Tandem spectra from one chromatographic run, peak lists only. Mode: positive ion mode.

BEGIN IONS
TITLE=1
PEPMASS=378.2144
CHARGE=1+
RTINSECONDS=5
94.9125 38
97.0649 87
99.0441 100
101.0601 58
115.0763 43
128.0991 28
228.9603 30
295.8784 33
360.1138 46
END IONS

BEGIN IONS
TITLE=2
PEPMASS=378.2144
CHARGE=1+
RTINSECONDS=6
95.1267 17
97.0705 24
101.1199 16
111.1210 20
113.0760 30
115.0420 20
119.1337 7
123.0233 19
141.0896 23
155.1252 7
156.9959 31
165.1047 9
183.1025 11
191.2192 8
231.1937 7
248.1228 30
264.1142 7
280.9636 6
293.0495 34
304.2466 11
315.1510 12
318.1090 29
332.2968 15
333.1595 8
336.9892 10
343.1279 54
360.2551 100
361.1719 83
END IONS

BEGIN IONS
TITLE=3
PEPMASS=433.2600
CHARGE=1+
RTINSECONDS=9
99.1020 12
127.1520 9
141.1121 15
153.1765 9
211.1433 14
227.1249 10
275.1843 17
289.3212 11
303.2460 11
313.0969 19
319.1311 12
320.9690 33
322.9497 12
329.1107 11
341.3141 9
345.1776 18
349.2064 22
351.1880 10
373.0401 33
375.0906 12
387.1221 11
388.3076 9
389.1489 16
391.0622 8
397.3345 12
398.2281 9
415.2438 100
416.1943 85
END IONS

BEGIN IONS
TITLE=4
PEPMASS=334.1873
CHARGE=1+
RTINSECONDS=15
95.0900 6
97.0639 35
99.0602 21
101.0424 42
111.0382 9
113.1451 23
115.0896 25
125.0848 6
127.1212 7
139.1379 7
141.0320 14
149.1302 24
153.0991 6
155.0949 8
157.1074 14
165.1317 7
167.1499 13
169.0569 20
171.0642 37
187.0894 6
204.1160 7
257.2180 8
271.1892 10
274.1340 6
281.1542 6
299.1021 15
316.0845 28
317.1722 100
END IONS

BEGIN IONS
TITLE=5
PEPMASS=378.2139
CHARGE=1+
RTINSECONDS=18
85.0247 14
98.9295 35
101.1020 11
111.1335 16
113.0292 25
115.1326 36
123.1190 33
137.1377 13
139.0852 10
143.0703 12
155.0957 11
157.2040 12
158.8338 12
193.1722 9
195.1045 13
243.1811 14
248.3025 10
262.2352 9
267.2869 13
275.2869 11
293.1802 15
315.3146 13
317.3711 9
318.0646 19
336.3421 11
343.3254 47
360.2946 100
361.2511 100
END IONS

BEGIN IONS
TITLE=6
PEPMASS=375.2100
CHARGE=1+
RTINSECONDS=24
123.1318 5
137.1542 5
173.1113 5
189.0342 5
207.1929 6
255.1882 6
258.3094 7
269.2899 5
271.2118 7
277.1451 5
287.2670 12
290.9256 5
298.1384 8
301.2445 7
313.1989 6
315.1321 14
317.2311 12
319.2149 22
329.2959 12
330.2896 5
331.1525 17
333.2356 5
339.2504 17
340.1824 14
341.2520 5
357.2571 100
358.1294 59
359.1911 14
END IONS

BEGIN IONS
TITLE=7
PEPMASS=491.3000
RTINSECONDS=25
211.1136 8
285.0676 10
291.2943 9
301.1648 7
303.1256 9
345.2826 8
361.1994 13
371.2047 18
377.1024 9
402.1725 9
403.2544 33
404.2373 10
406.1607 8
407.1887 7
415.4095 10
417.2106 12
429.2612 15
431.2120 30
432.1936 11
433.1869 24
445.3760 13
446.5005 7
447.2854 14
455.2509 9
456.3250 20
463.0494 10
473.1736 100
474.2755 46
END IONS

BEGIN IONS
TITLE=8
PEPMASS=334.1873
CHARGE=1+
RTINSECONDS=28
97.0897 34
99.0481 25
101.0546 36
109.0493 30
113.0745 24
115.1178 31
125.1164 5
131.0150 5
139.0838 8
141.1132 17
149.0716 25
153.1003 5
154.9982 16
157.1175 11
167.0665 15
169.0329 30
171.1736 43
183.1171 5
189.0745 7
203.9662 5
257.1267 18
267.1682 8
271.2037 12
274.1802 11
299.2387 16
315.3337 5
316.3088 38
317.1296 100
END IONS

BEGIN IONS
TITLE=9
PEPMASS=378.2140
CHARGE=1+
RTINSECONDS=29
97.0648 77
99.0443 100
111.0815 44
115.0754 45
123.0802 33
133.0131 25
138.9942 44
141.0911 39
148.0421 34
169.0875 35
365.8456 29
370.8340 37
370.9717 33
END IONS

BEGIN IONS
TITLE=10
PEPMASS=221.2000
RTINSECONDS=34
111.0680 8
113.0707 20
123.1118 9
125.1431 5
137.0107 7
145.1784 4
147.1270 11
149.1551 10
150.1425 4
151.1812 8
158.1378 2
159.1883 3
161.1140 26
163.0982 29
165.2017 9
175.2045 31
179.2009 33
189.2097 3
193.1236 29
193.9078 3
203.1252 100
204.2468 3
END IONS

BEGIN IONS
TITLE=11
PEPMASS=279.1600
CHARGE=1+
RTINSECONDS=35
95.0908 3
109.1140 3
123.1034 8
125.0203 4
132.9267 3
137.0687 3
149.0260 18
151.1378 6
163.1059 4
165.1752 6
173.1372 3
179.1001 3
181.0455 4
186.9698 2
195.1862 3
201.1012 4
205.0317 65
215.1638 7
219.1521 17
221.0829 15
223.1070 7
233.0932 16
235.1540 4
237.1956 9
243.2460 14
251.2607 5
261.1562 100
262.0579 3
END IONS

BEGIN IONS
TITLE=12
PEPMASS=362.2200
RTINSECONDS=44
99.0849 12
109.1189 3
123.0859 4
137.1326 4
141.1883 5
157.1460 12
167.0016 3
169.1954 3
181.2055 5
197.1040 3
201.1768 3
232.2607 3
238.2553 2
255.3128 3
271.2172 3
275.2510 3
277.1761 3
285.1253 5
288.2479 3
299.1563 2
302.2968 7
303.1420 4
319.0544 2
321.0679 2
327.1254 18
332.1580 2
343.4077 3
344.9900 100
END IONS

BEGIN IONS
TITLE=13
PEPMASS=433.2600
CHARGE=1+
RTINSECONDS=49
141.1612 7
165.1102 6
211.0835 8
271.1933 8
275.2637 12
285.1256 7
287.2278 6
289.1565 16
301.2739 14
313.2029 12
321.0096 31
322.2249 8
323.0059 19
329.2891 8
345.2937 29
359.3235 13
361.1858 7
371.1604 11
373.1909 19
375.2991 19
387.1011 13
388.2635 11
389.2592 8
398.2046 23
399.2900 6
400.9016 7
415.2158 89
416.1973 100
END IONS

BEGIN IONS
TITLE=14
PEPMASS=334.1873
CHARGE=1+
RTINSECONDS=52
97.0995 30
99.0387 14
101.0792 47
109.1178 27
111.0431 14
113.0097 18
115.1039 38
121.0615 8
123.1353 11
125.0967 6
139.0327 13
141.1023 7
149.0842 26
155.1306 6
157.2000 21
167.1733 20
169.1413 19
171.0620 34
173.1481 10
204.2165 14
229.0755 9
257.1800 12
267.1822 8
270.8979 12
275.2013 6
299.1015 14
316.2303 40
317.1367 100
END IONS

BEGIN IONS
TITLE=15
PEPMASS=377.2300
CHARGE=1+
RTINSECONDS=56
97.1019 7
123.1022 4
158.1433 5
182.9989 5
193.1384 8
203.1056 5
231.1740 5
254.3190 5
273.2776 5
277.1612 6
279.1713 5
289.1541 14
295.1289 5
301.2077 7
314.3512 4
315.0233 8
317.1797 45
319.2152 21
331.3051 16
333.1391 11
335.2708 8
336.1815 5
341.1717 16
342.2270 8
349.3640 6
350.1875 4
359.2052 100
360.2578 38
END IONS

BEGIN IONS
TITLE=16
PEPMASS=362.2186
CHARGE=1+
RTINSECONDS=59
97.1079 7
99.1030 13
101.0289 7
111.0492 6
113.1136 10
115.1359 6
153.0958 3
157.1062 9
169.1978 3
201.1357 4
215.2657 6
232.2369 4
263.2053 3
276.9898 4
281.1756 3
285.2403 8
299.1882 4
302.1302 8
303.1266 4
316.1554 4
317.1727 5
318.2054 7
319.1710 6
322.1140 3
326.2171 4
327.1276 19
344.2788 22
345.2473 100
END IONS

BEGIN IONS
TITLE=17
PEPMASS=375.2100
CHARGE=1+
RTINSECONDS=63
99.1259 7
123.1497 8
169.1018 8
187.1430 6
203.0506 10
215.0602 8
227.1920 5
237.2244 6
255.1606 8
287.1744 18
291.1999 6
301.1326 6
311.2288 10
313.2195 11
315.1540 23
317.0909 20
319.1608 21
329.1840 13
330.2993 9
331.0638 18
334.2625 5
339.1736 20
340.2531 14
347.3637 13
348.9881 6
357.1560 100
358.1500 46
359.1795 16
END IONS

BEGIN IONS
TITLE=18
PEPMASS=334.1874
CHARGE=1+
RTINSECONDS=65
99.0396 24
101.0736 36
111.1485 14
113.1480 31
115.0932 33
123.1415 15
125.1208 12
130.9528 15
141.1042 18
149.1376 21
153.1883 7
155.1677 10
157.1692 23
167.2013 23
169.1442 33
171.1054 45
187.1470 9
204.2197 11
243.1402 6
257.1972 17
267.2416 11
271.0972 12
274.1077 10
283.1617 7
299.1533 29
316.2169 23
317.1687 100
334.1832 46
END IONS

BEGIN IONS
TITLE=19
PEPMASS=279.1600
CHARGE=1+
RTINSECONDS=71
121.0880 4
123.0718 5
137.0908 5
139.1181 4
149.1103 27
151.1356 4
165.1767 4
167.1434 4
169.1462 6
177.1203 5
179.1421 4
181.0872 4
191.1801 7
197.2045 4
201.2231 5
205.0535 100
215.1040 4
216.9886 4
219.1900 20
221.1765 16
223.1962 4
233.1508 20
237.1559 7
243.2292 14
251.1167 7
261.2225 95
262.1392 4
279.1637 84
END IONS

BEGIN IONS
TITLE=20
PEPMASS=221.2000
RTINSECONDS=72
111.0638 4
113.0851 8
123.1474 3
125.1577 6
133.1788 5
137.1130 2
147.1720 8
162.0323 2
163.1439 16
175.1181 25
177.0600 10
179.1750 23
180.1252 3
185.1014 3
189.0891 3
203.1407 100
204.1164 7
END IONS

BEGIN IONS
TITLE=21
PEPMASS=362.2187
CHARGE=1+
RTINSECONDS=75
95.1122 4
97.0146 11
101.0938 9
109.0616 4
111.0345 7
113.1245 10
123.1302 8
127.0767 4
139.1394 4
141.1268 5
157.0838 13
169.1331 4
232.0997 5
271.1924 4
275.1261 4
285.0541 6
295.3345 4
299.1345 7
302.1912 9
303.2089 8
304.3625 4
305.2154 4
317.2680 5
318.9859 5
326.1606 4
327.2030 20
344.2414 13
345.1594 100
END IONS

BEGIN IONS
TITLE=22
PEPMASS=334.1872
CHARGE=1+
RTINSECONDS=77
95.1201 11
97.0853 32
99.1254 22
101.0522 38
109.0637 29
113.0355 18
115.1070 23
123.0668 18
125.0784 6
131.0964 10
137.0735 8
139.0493 13
141.1388 16
149.0104 17
157.0253 13
166.9943 17
169.0935 20
171.0977 29
204.1488 8
229.1434 9
257.2141 11
267.1239 8
271.1360 8
273.8019 8
275.0304 6
299.2166 18
316.2213 23
317.1268 100
END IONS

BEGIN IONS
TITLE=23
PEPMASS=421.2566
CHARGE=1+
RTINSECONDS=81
123.1147 4
165.0824 5
193.2156 4
197.1505 4
233.1723 5
235.2173 3
237.1166 4
253.0843 4
267.0402 6
275.1542 3
278.0978 4
301.1631 4
307.2863 7
319.2289 5
321.2329 4
333.3421 11
347.1940 6
359.2232 4
361.2335 29
363.2644 20
375.2856 10
377.2296 11
379.4095 10
385.2076 16
391.0949 5
393.2158 6
403.2076 100
404.2060 24
END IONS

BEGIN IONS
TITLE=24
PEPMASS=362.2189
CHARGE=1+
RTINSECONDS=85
99.0670 11
101.0014 6
113.0889 19
123.1356 7
125.1026 4
127.1059 4
139.0836 5
141.0968 4
157.0916 14
167.1876 3
168.9485 4
219.1779 3
232.2633 8
245.2457 3
277.0110 4
285.2053 8
299.0943 6
302.1490 7
303.1335 8
304.3077 4
317.1884 4
318.1784 5
319.0570 7
321.1761 4
326.0668 4
327.1107 20
344.2835 32
345.2177 100
END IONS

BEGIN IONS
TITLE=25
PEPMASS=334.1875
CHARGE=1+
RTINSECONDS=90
95.0973 7
97.0386 44
99.1333 20
109.1128 24
111.0302 12
113.1227 27
115.1535 33
122.9999 15
131.1054 14
137.0872 7
139.1058 10
141.1161 11
149.0033 19
155.0953 12
157.0827 14
167.1458 24
169.1397 31
171.0762 47
173.0923 15
187.1214 6
204.0356 8
257.0010 12
267.1549 9
271.1678 9
274.0601 8
299.1506 27
316.2537 25
317.1146 100
END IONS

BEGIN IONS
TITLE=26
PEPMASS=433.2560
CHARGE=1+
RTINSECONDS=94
123.1180 6
195.0388 6
221.2791 5
271.1337 7
273.1408 5
275.2759 10
289.2353 8
303.1968 5
311.1865 5
313.2196 11
321.0537 17
321.9422 6
322.8761 17
329.1901 9
345.1655 13
351.1985 5
359.4002 7
372.4472 12
373.1839 25
375.2167 15
387.4019 7
389.1390 14
390.9712 5
392.0489 6
397.2360 10
398.3145 13
415.2025 100
416.2567 69
END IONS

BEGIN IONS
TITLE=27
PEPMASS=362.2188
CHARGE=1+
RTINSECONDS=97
97.0448 9
99.0728 14
111.1140 5
113.1171 12
115.0865 4
123.0318 10
125.1616 3
141.1285 4
157.1160 12
169.0666 3
195.0724 3
211.0973 3
215.2156 4
232.1815 4
235.1001 4
271.3175 3
275.1348 4
277.0903 3
287.1810 4
299.1113 5
302.2391 5
303.1398 3
317.2056 3
318.3593 3
319.1429 3
327.1776 17
344.1484 24
345.1327 100
END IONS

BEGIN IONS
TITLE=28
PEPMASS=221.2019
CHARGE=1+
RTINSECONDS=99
111.1111 4
123.0079 2
135.0537 2
147.1075 4
149.1099 4
151.0551 3
159.0600 4
161.2008 19
163.1927 18
165.0963 4
175.2145 37
179.1622 9
193.2058 11
203.1288 100
204.0899 3
END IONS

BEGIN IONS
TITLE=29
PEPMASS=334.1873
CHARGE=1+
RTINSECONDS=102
99.0767 19
101.0605 44
109.1102 23
111.1291 17
115.1373 25
123.1653 16
124.9907 8
131.1583 11
139.1237 9
141.1529 14
149.1610 32
155.1382 10
157.0739 18
167.1232 24
169.1089 20
171.1054 30
204.1723 14
225.2288 7
243.0618 6
257.1298 9
267.2649 6
271.0061 11
274.3090 7
275.1990 6
289.1676 6
299.2469 16
316.2098 31
317.1566 100
END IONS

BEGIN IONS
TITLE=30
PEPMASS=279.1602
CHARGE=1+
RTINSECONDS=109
109.0933 3
123.1203 7
141.0994 2
148.9970 20
151.1128 3
163.0927 3
165.1400 3
167.0271 4
169.0268 3
175.1360 2
177.1797 2
183.1658 4
191.0935 4
201.0875 6
205.0305 100
215.2138 3
217.1562 3
219.0859 8
221.2155 15
223.2045 2
233.2051 10
235.2343 3
237.2834 9
243.1978 15
247.1440 3
251.1779 6
261.1548 70
262.2076 4
END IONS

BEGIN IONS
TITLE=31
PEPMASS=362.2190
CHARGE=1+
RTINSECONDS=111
99.0679 10
101.0578 7
109.1469 3
113.0530 11
115.0501 5
123.1370 10
140.9896 3
157.1378 8
171.1498 3
201.0565 2
209.0652 2
232.1794 5
250.8499 2
277.0581 4
285.1280 5
288.1269 4
299.1578 8
302.1256 7
303.2355 3
304.3083 3
317.1583 3
319.2617 4
326.1777 4
327.1878 16
334.2986 3
344.1508 19
345.1402 100
362.2137 26
END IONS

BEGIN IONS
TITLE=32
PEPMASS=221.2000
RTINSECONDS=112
111.0491 2
113.0140 2
121.1608 1
123.1621 2
125.1509 5
133.1220 2
135.1167 2
149.1350 1
159.1638 3
161.1927 8
163.0910 10
164.0865 1
165.1239 3
175.1320 11
177.1511 2
189.2442 1
193.1989 7
203.1042 40
206.1848 1
221.1983 100
END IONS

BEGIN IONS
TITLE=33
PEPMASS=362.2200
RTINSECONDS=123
95.1274 2
97.0436 9
99.0867 14
101.0781 6
113.1260 10
115.1295 5
123.1147 3
127.1203 3
141.1285 3
157.1677 6
171.1118 3
232.2276 4
285.2711 5
299.1835 6
302.2044 4
303.1982 6
304.2753 2
317.3287 3
318.3629 2
319.2760 2
327.2951 14
344.2260 19
345.1886 100
362.2210 35
END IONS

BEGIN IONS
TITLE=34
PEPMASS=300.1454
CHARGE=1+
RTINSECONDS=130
240.2428 5
254.2688 8
265.1321 7
269.2158 6
282.1106 26
283.2311 100
END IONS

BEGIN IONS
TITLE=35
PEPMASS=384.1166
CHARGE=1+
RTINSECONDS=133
252.0578 100
366.1898 3
384.1220 72
END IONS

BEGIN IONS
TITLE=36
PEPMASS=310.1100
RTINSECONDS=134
114.0666 100
115.0697 56
127.0166 3
129.0736 2
130.0499 3
140.0710 3
148.0809 4
150.0556 8
171.0228 6
171.0997 6
192.0963 7
193.1029 6
213.1243 9
233.0819 3
234.1285 3
235.0834 14
277.1130 6
278.1225 3
292.1018 5
292.1566 2
292.1924 2
END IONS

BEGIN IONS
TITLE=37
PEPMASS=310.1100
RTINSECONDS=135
114.0575 70
115.0789 40
147.0979 5
169.1750 2
221.9826 3
234.1331 2
235.1174 2
246.1324 5
249.3034 3
250.1091 3
252.2594 3
264.1624 5
266.2047 4
274.0889 19
275.1434 2
277.2777 3
278.2031 4
282.2415 2
291.1760 11
292.1212 100
293.0385 45
END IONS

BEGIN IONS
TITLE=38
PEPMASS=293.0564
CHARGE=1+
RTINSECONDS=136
193.1686 3
197.0513 37
215.0669 90
243.0233 13
261.0197 100
275.0203 72
275.8837 2
END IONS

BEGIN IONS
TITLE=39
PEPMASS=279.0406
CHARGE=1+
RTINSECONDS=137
183.0198 35
195.1107 8
197.0624 39
201.0337 51
205.1458 4
215.0630 66
219.1010 4
221.2635 2
228.9804 14
233.2331 3
236.1581 13
243.0307 16
247.0054 50
251.2330 4
261.0497 100
262.1317 2
END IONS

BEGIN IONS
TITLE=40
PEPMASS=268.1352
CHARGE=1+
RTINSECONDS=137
136.0803 2
191.0551 3
192.0925 14
193.1024 9
220.1016 16
221.1253 59
222.0813 31
235.1050 9
236.0699 14
248.1435 31
249.1151 100
250.0938 64
END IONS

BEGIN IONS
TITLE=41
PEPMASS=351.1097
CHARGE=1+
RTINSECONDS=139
133.0847 6
134.0908 5
141.0666 4
159.0772 3
162.1114 9
163.1176 43
164.1238 32
165.1286 5
171.1205 5
191.0905 35
192.0966 100
193.1024 47
194.1073 6
210.1297 58
211.1352 21
303.3103 12
304.3164 20
305.3214 6
END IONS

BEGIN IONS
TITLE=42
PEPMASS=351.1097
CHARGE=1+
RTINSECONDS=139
133.1655 2
134.1156 2
162.1026 3
163.1208 14
164.1220 5
191.1190 5
192.0977 6
193.1759 5
209.1152 2
210.1602 100
211.1372 55
218.1255 3
293.1301 2
303.3214 13
304.3003 20
305.3236 10
308.2366 2
318.3135 8
319.2665 4
330.3663 2
331.3100 28
332.2973 55
333.2888 26
END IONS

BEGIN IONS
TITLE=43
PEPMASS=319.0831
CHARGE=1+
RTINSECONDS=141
100.0756 7
110.0653 100
111.0683 10
133.0856 4
134.0907 5
144.1027 6
162.1105 6
163.1175 31
164.1225 12
175.1205 6
175.8305 4
191.0905 5
192.0969 6
193.1018 6
269.1243 7
271.1688 16
272.1753 35
273.1796 16
301.1776 5
302.0982 5
315.9034 4
317.0774 4
END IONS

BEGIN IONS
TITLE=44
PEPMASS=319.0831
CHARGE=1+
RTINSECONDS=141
163.1382 29
164.0670 18
171.9508 8
191.2302 6
192.1891 6
199.1356 9
205.1343 5
221.1397 7
242.0896 6
243.2646 8
247.1875 6
257.3199 5
259.1286 21
271.2859 22
272.1503 51
273.1794 33
276.2133 7
277.1955 7
283.1880 5
284.2397 6
286.1219 12
287.1180 16
291.2314 12
299.2516 45
300.1956 100
301.1375 95
302.1198 35
310.7399 5
END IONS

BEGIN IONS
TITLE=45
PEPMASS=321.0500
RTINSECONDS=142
165.1257 5
195.0335 100
209.0984 3
261.1928 3
278.9344 12
289.1387 3
303.2532 10
END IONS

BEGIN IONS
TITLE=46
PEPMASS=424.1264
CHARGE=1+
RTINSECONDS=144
114.1549 6
132.0348 100
210.2220 3
270.7891 2
311.1671 5
364.2115 4
388.0843 3
392.2332 4
405.4100 3
406.4388 13
407.3394 7
415.3909 42
END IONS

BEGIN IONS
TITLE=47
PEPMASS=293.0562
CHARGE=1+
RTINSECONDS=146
97.0051 100
101.0600 19
117.0105 9
119.0707 32
137.0811 5
147.0214 8
149.0367 19
161.0334 5
165.0316 12
167.0474 25
183.0423 5
197.0583 97
213.0083 2
215.0688 85
229.0035 4
243.0192 24
END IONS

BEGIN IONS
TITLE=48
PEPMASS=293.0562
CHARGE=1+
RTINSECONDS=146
197.0669 36
215.0551 93
243.0148 13
261.0385 100
275.0500 58
END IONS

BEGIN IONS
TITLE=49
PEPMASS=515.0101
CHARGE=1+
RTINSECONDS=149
104.9926 31
186.9962 100
268.9997 49
END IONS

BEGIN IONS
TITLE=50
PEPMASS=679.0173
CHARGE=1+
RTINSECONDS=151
104.9926 11
186.9963 47
268.9998 100
END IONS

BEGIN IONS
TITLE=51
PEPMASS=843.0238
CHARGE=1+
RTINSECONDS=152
514.9601 15
597.0191 4
677.4407 3
678.9734 100
760.9756 37
END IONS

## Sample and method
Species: Homo sapiens
Acquired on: LTQ Velos ETD
Material: cerebrospinal fluid
Method: LC-MS/MS lipidomics, positive mode
Clinical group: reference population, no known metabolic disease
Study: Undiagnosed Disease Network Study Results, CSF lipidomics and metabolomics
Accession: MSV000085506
